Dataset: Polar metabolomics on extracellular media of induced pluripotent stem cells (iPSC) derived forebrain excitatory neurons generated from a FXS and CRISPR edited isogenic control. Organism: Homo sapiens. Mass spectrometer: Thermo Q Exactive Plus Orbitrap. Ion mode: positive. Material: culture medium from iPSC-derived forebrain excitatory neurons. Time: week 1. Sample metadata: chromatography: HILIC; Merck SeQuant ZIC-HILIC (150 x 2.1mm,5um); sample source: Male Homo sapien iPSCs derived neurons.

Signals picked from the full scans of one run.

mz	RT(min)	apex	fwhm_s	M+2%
98.072	0.05	1.5e6	6	-
110.072	0.07	6.9e5	44	-
280.121	0.07	5.1e5	63	-
97.076	0.10	1.1e6	119	-
98.072	0.41	1.5e6	15	-
112.087	0.44	1.1e6	99	-
127.087	0.44	5.0e5	119	-
98.072	0.49	1.4e6	23	-
107.061	0.56	6.0e5	111	-
74.097	0.75	4.0e6	10	-
131.118	0.78	7.1e5	38	-
73.077	0.80	1.5e6	119	-
110.072	0.85	6.6e5	10	-
130.159	0.87	1.1e7	38	-
98.072	0.87	1.4e6	68	-
131.118	1.02	7.4e5	19	-
168.069	1.07	4.5e6	58	-
74.097	1.14	3.8e6	7	-
131.118	1.36	7.6e5	49	-
74.097	1.43	4.2e6	13	-
237.196	1.60	9.7e5	48	-
130.123	1.60	7.4e5	44	-
110.072	1.60	7.0e5	67	-
128.954	1.68	5.3e5	102	-
74.097	1.70	4.6e6	15	-
112.087	1.80	1.0e6	16	-
104.107	1.80	9.7e5	26	-
119.090	1.80	6.9e5	23	-
124.087	1.82	5.0e5	121	-
74.097	1.87	4.4e6	13	-
88.076	1.89	2.8e6	66	-
144.982	1.89	9.0e5	6	-
74.097	1.92	4.2e6	9	-
90.092	1.92	1.3e6	25	-
393.286	1.97	1.2e7	9	3
376.259	1.97	8.1e6	9	3
449.349	1.97	2.6e6	9	-
130.159	1.97	2.0e6	10	-
421.317	1.97	1.7e6	9	-
448.328	1.97	5.0e5	9	-
74.097	1.99	3.6e6	7	-
387.180	1.99	1.5e6	7	-
415.211	1.99	1.0e6	9	-
505.411	1.99	8.4e5	7	-
432.238	1.99	5.9e5	7	-
404.207	1.99	4.9e5	9	-
98.985	2.04	2.1e6	4	-
137.059	2.06	6.6e5	14	-
71.048	2.06	6.0e5	7	-
470.143	2.09	5.0e8	13	3
939.279	2.09	2.7e7	10	11
265.047	2.09	2.4e7	13	2
104.364	2.09	1.2e6	10	-
117.535	2.09	1.1e6	14	-
104.475	2.09	4.8e5	8	-
206.104	2.11	8.8e7	14	-
136.062	2.11	3.3e7	13	-
98.985	2.11	3.7e6	8	-
97.029	2.11	1.9e6	8	-
176.995	2.11	1.7e6	11	-
207.101	2.11	1.5e6	14	-
140.011	2.11	1.2e6	11	-
962.264	2.11	5.6e5	21	-
71.049	2.11	5.0e5	7	-
119.035	2.13	7.8e5	13	-
240.180	2.13	5.7e5	8	-
123.081	2.18	5.0e5	26	-
961.261	2.20	1.1e6	23	-
408.187	2.20	6.7e5	10	-
492.125	2.23	2.7e6	23	-
290.269	2.25	6.8e6	10	1
74.097	2.25	3.1e6	9	-
88.076	2.30	2.2e6	9	-
226.180	2.32	6.4e6	9	-
244.191	2.32	2.7e6	9	-
228.086	2.32	7.7e5	21	-
98.072	2.35	6.9e5	11	-
343.295	2.35	5.3e5	9	-
309.148	2.37	1.3e7	9	4
708.242	2.37	1.8e6	7	-
240.123	2.37	8.2e5	14	-
331.130	2.37	5.5e5	10	-
266.161	2.42	1.5e6	9	-
611.189	2.42	9.4e5	13	6
190.051	2.42	5.2e5	89	-
212.164	2.42	4.9e5	6	-
88.076	2.44	2.6e6	9	-
98.072	2.44	1.0e6	6	-
275.139	2.44	8.6e5	7	-
74.097	2.47	4.4e6	17	-
239.149	2.47	1.3e6	6	-
239.139	2.47	9.0e5	17	-
220.097	2.47	8.5e5	7	-
97.076	2.47	8.2e5	19	-
110.072	2.47	6.1e5	29	-
282.114	2.49	3.5e6	11	-
90.092	2.49	1.0e6	27	-
95.061	2.49	7.1e5	32	-
131.118	2.49	6.6e5	20	-
488.154	2.49	6.3e5	9	-
104.107	2.49	5.9e5	19	-
88.076	2.51	2.7e6	9	-
195.123	2.51	9.3e5	17	-
74.097	2.54	4.1e6	6	-
194.085	2.56	1.0e6	66	-
104.071	2.56	7.5e5	29	-
400.101	2.61	7.7e7	45	2
114.092	2.61	1.0e7	10	-
119.090	2.61	7.6e5	75	-
422.083	2.63	1.5e6	52	-
130.160	2.63	9.5e5	10	-
799.196	2.63	7.1e5	42	-
131.118	2.66	7.8e5	55	-
267.145	2.66	4.7e5	22	-
74.097	2.68	4.5e6	11	-
98.072	2.68	1.3e6	32	-
104.107	2.68	7.3e5	14	-
338.146	2.80	9.4e6	24	-
470.143	2.80	5.5e6	6	-
88.076	2.80	2.9e6	13	-
224.114	2.99	3.7e7	19	-
154.072	2.99	4.6e6	19	-
225.111	2.99	6.8e5	16	-
124.087	3.06	4.8e5	55	-
123.055	3.09	4.0e6	4	-
74.097	3.11	5.0e6	20	-
73.077	3.11	1.5e6	76	-
168.069	3.14	2.3e6	89	-
186.112	3.18	1.3e6	61	-
355.063	3.23	1.5e6	14	5
123.055	3.26	5.1e7	13	-
124.059	3.26	3.3e6	13	-
172.097	3.28	7.6e5	53	-
104.071	3.30	6.7e5	24	-
74.097	3.35	4.8e6	9	-
341.128	3.35	4.5e6	39	5
167.093	3.35	3.0e6	17	-
88.076	3.35	2.8e6	56	-
130.159	3.35	1.1e6	19	-
97.076	3.35	1.1e6	49	-
83.061	3.35	4.8e5	24	-
178.123	3.42	2.8e7	66	-
74.097	3.42	5.1e6	6	-
179.126	3.52	3.2e6	55	-
98.072	3.52	1.4e6	25	-
112.087	3.52	9.7e5	81	-
131.118	3.52	6.5e5	22	-
91.055	3.52	6.0e5	29	-
83.061	3.52	5.2e5	14	-
124.087	3.52	5.2e5	25	-
97.076	3.57	1.1e6	14	-
139.050	3.57	4.9e5	7	-
97.076	3.67	1.1e6	17	-
134.060	3.67	9.0e5	6	-
157.170	3.69	6.3e5	32	-
121.040	3.71	1.8e6	20	-
112.087	3.71	9.1e5	12	-
139.050	3.74	9.5e5	17	-
170.081	3.81	7.3e7	16	1
73.077	3.81	1.7e6	29	-
72.081	3.81	5.6e5	103	-
152.071	3.83	1.2e7	16	-
88.076	3.83	3.5e6	6	-
134.060	3.83	2.2e6	14	-
111.092	3.83	5.5e5	154	-
124.076	3.83	5.3e5	17	-
74.097	3.86	6.7e6	9	-
470.143	3.86	2.9e6	6	-
400.101	3.86	2.3e6	6	-
98.072	3.86	1.7e6	28	-
130.159	3.86	1.5e6	26	-
97.076	3.86	1.3e6	13	-
112.087	3.86	1.2e6	6	-
224.114	3.86	1.0e6	6	-
130.123	3.86	6.8e5	160	-
100.112	3.86	6.0e5	69	-
144.982	3.86	5.1e5	94	-
113.071	3.86	4.8e5	84	-
226.118	3.93	1.5e6	28	-
112.087	3.93	1.1e6	30	-
150.055	3.93	7.8e5	19	-
150.113	4.00	9.5e5	22	-
74.097	4.03	5.6e6	41	-
110.072	4.03	8.0e5	84	-
232.154	4.03	6.8e5	25	-
130.159	4.05	1.1e6	23	-
83.061	4.05	6.2e5	72	-
124.087	4.05	6.1e5	71	-
131.118	4.22	6.8e5	17	-
128.954	4.22	6.1e5	75	-
268.104	4.27	1.7e6	20	-
222.116	4.34	2.2e6	20	-
402.126	4.39	1.3e6	29	9
200.092	4.49	6.5e6	20	1
116.071	4.49	8.5e5	88	-
220.118	4.54	6.4e6	23	1
112.087	4.56	1.0e6	19	-
276.196	4.56	9.7e5	160	-
202.107	4.56	5.7e5	30	-
111.056	4.56	4.7e5	110	-
118.087	4.63	1.6e7	159	-
73.077	4.63	1.4e6	26	-
90.092	4.63	1.4e6	64	-
97.076	4.63	1.2e6	26	-
104.107	4.63	8.7e5	124	-
110.072	4.63	7.6e5	45	-
113.108	4.63	4.8e5	154	-
74.097	4.66	6.0e6	19	-
88.076	4.71	2.8e6	55	-
131.118	4.71	7.0e5	33	-
242.100	4.71	6.1e5	23	-
140.082	4.71	5.1e5	75	-
104.071	4.73	8.6e5	23	-
95.061	4.73	7.3e5	74	-
245.095	4.75	7.9e5	22	-
114.066	4.75	7.3e5	16	-
194.118	4.78	1.2e6	193	-
121.078	4.78	6.3e5	7	-
149.060	4.80	4.0e6	6	-
168.069	4.82	3.1e6	11	-
194.085	4.82	1.5e6	11	-
86.097	4.82	9.5e5	72	-
182.085	4.82	4.7e5	25	-
171.113	4.85	4.0e6	105	-
120.076	4.85	2.1e6	11	-
166.078	4.85	2.1e6	7	-
250.051	4.85	2.0e6	42	-
156.042	4.85	1.1e6	10	-
166.075	4.85	7.6e5	17	-
140.068	4.85	6.9e5	19	-
280.121	4.85	5.2e5	10	-
518.213	4.85	4.8e5	16	-
120.085	4.87	2.4e6	19	-
210.050	4.87	1.9e6	24	-
120.068	4.87	9.8e5	10	-
120.074	4.87	8.4e5	10	-
120.093	4.87	8.3e5	11	-
166.066	4.87	7.8e5	10	-
102.047	4.87	7.7e5	16	-
166.106	4.87	7.3e5	16	-
119.073	4.87	6.3e5	7	-
120.123	4.87	5.6e5	11	-
148.076	4.87	5.2e5	17	-
166.155	4.87	4.8e5	16	-
149.060	4.90	6.0e6	6	-
120.076	4.90	3.1e6	13	-
126.101	4.90	2.2e6	16	-
120.089	4.90	5.3e5	13	-
166.086	4.92	4.4e8	17	-
190.086	4.92	4.0e6	16	-
350.121	4.92	3.4e6	19	-
107.049	4.92	3.3e6	16	-
91.055	4.92	2.8e6	14	-
167.083	4.92	1.9e6	16	-
207.113	4.92	1.0e6	16	-
188.068	4.92	8.6e5	19	-
387.085	4.92	8.0e5	13	32
409.067	4.92	6.8e5	14	-
418.112	4.92	5.5e5	24	-
120.081	4.94	4.2e8	16	-
103.055	4.94	3.1e7	16	-
118.065	4.94	1.3e7	16	5
144.081	4.94	7.5e6	11	-
131.049	4.94	4.8e6	16	-
328.139	4.94	3.7e6	20	-
172.106	4.94	2.5e6	16	-
121.078	4.94	1.7e6	11	-
105.070	4.94	6.9e5	24	-
119.073	4.94	6.2e5	6	-
77.039	4.94	5.7e5	10	-
369.112	4.94	5.4e5	14	-
166.096	4.97	1.3e6	17	-
93.070	4.97	7.4e5	14	-
121.065	4.97	7.1e5	14	-
166.017	4.97	4.9e5	14	-
120.087	4.99	1.7e6	16	-
120.088	5.01	9.9e5	14	-
121.078	5.04	1.1e6	10	-
268.133	5.04	7.5e5	23	-
212.095	5.09	2.1e7	54	5
144.066	5.09	1.2e6	91	-
104.071	5.09	9.2e5	21	-
276.144	5.09	4.9e5	14	-
234.077	5.11	5.2e6	43	6
316.136	5.11	1.1e6	22	-
330.060	5.13	2.5e6	19	-
294.155	5.16	2.0e6	23	-
98.072	5.16	8.8e5	13	-
137.046	5.18	2.9e6	16	-
104.071	5.18	1.0e6	6	-
159.028	5.18	9.1e5	17	-
445.165	5.18	5.0e5	23	-
74.097	5.23	4.6e6	33	-
88.076	5.23	2.9e6	22	-
121.085	5.23	1.9e6	9	-
97.076	5.23	6.7e5	13	-
86.097	5.25	5.4e6	6	-
98.072	5.25	1.0e6	19	-
136.062	5.28	3.5e6	20	5
104.071	5.28	1.0e6	17	-
124.087	5.33	1.9e6	10	-
119.090	5.33	9.0e5	20	-
112.087	5.33	8.1e5	30	-
139.119	5.35	1.2e6	7	-
217.155	5.35	5.7e5	13	-
72.081	5.35	5.0e5	13	-
168.069	5.40	1.7e6	14	-
144.102	5.40	5.8e5	17	-
92.111	5.40	5.5e5	13	-
87.100	5.42	1.9e6	17	-
139.119	5.42	1.3e6	9	-
95.061	5.42	9.2e5	26	-
97.076	5.42	6.1e5	11	-
190.107	5.42	5.7e5	29	-
168.077	5.45	1.5e6	14	-
124.087	5.47	2.9e6	11	-
239.071	5.49	6.2e5	7	-
975.383	5.49	5.8e5	31	-
198.087	5.52	2.9e6	16	-
450.193	5.52	1.2e6	16	-
284.163	5.52	9.7e5	16	-
74.097	5.54	3.8e6	11	-
277.062	5.54	3.1e6	11	-
239.137	5.59	9.9e5	11	-
239.057	5.59	7.3e5	7	-
953.402	5.59	6.2e5	20	-
86.097	5.61	1.0e8	7	-
715.303	5.61	4.3e6	17	20
238.989	5.61	9.2e5	17	-
239.082	5.61	8.4e5	20	-
204.123	5.61	7.4e5	20	-
477.205	5.64	1.1e8	17	8
239.106	5.66	1.0e9	18	4
370.200	5.66	1.9e7	16	4
132.096	5.66	1.3e6	11	-
99.091	5.66	1.0e6	14	-
132.094	5.66	6.5e5	13	-
86.097	5.68	1.9e8	11	-
239.116	5.71	4.7e6	20	-
239.122	5.71	2.5e6	18	-
239.140	5.71	1.1e6	18	-
239.070	5.71	9.4e5	20	-
239.075	5.71	9.0e5	8	-
239.133	5.71	8.8e5	17	-
132.109	5.71	7.4e5	18	-
86.099	5.73	1.3e6	18	-
132.102	5.75	2.8e8	18	-
133.105	5.75	1.9e7	18	-
86.094	5.75	1.3e6	7	-
152.037	5.75	6.6e5	18	-
86.100	5.78	1.3e6	13	-
173.128	5.78	9.6e5	20	-
80.050	5.78	9.4e5	17	-
87.094	5.78	8.6e5	11	-
132.097	5.80	1.7e6	13	-
132.106	5.80	1.4e6	21	-
533.124	5.80	7.7e5	31	-
79.042	5.80	6.6e5	20	-
86.097	5.82	1.8e8	14	-
74.097	5.85	2.2e6	7	-
146.060	5.85	2.2e6	6	-
130.159	5.85	1.3e6	8	-
118.065	5.85	1.1e6	6	-
134.109	5.85	5.6e5	20	-
388.157	5.87	9.4e5	14	-
297.159	5.87	5.8e5	18	-
150.058	5.89	3.1e7	13	4
133.032	5.89	1.1e7	14	5
104.053	5.89	3.7e6	10	5
737.285	5.89	2.7e6	13	16
131.118	5.89	1.9e6	27	-
156.072	5.89	1.3e6	14	-
102.055	5.89	7.6e5	13	-
443.195	5.92	6.9e6	11	4
499.187	5.92	4.6e6	20	10
88.076	5.92	2.0e6	23	-
138.049	5.92	5.5e5	14	-
146.060	5.94	3.6e6	11	-
144.081	5.94	1.6e6	14	-
118.065	5.94	1.5e6	11	-
170.060	5.94	6.4e5	14	-
759.267	5.94	5.4e5	9	-
188.071	5.97	7.0e7	14	-
205.097	5.97	4.2e7	14	1
261.088	5.97	1.2e7	16	5
277.062	5.97	3.2e6	20	-
159.092	5.97	1.9e6	14	-
132.081	5.97	1.1e6	14	-
139.050	5.97	8.2e5	4	-
212.095	5.99	2.0e7	52	-
130.159	5.99	2.5e6	22	-
120.081	5.99	1.4e6	42	-
472.176	5.99	5.5e5	16	-
88.076	6.01	2.6e6	6	-
104.071	6.04	1.1e6	14	-
283.070	6.04	7.3e5	23	-
139.050	6.09	3.8e6	13	-
280.139	6.11	3.1e6	16	2
136.062	6.11	1.6e6	19	-
302.121	6.11	1.3e6	12	-
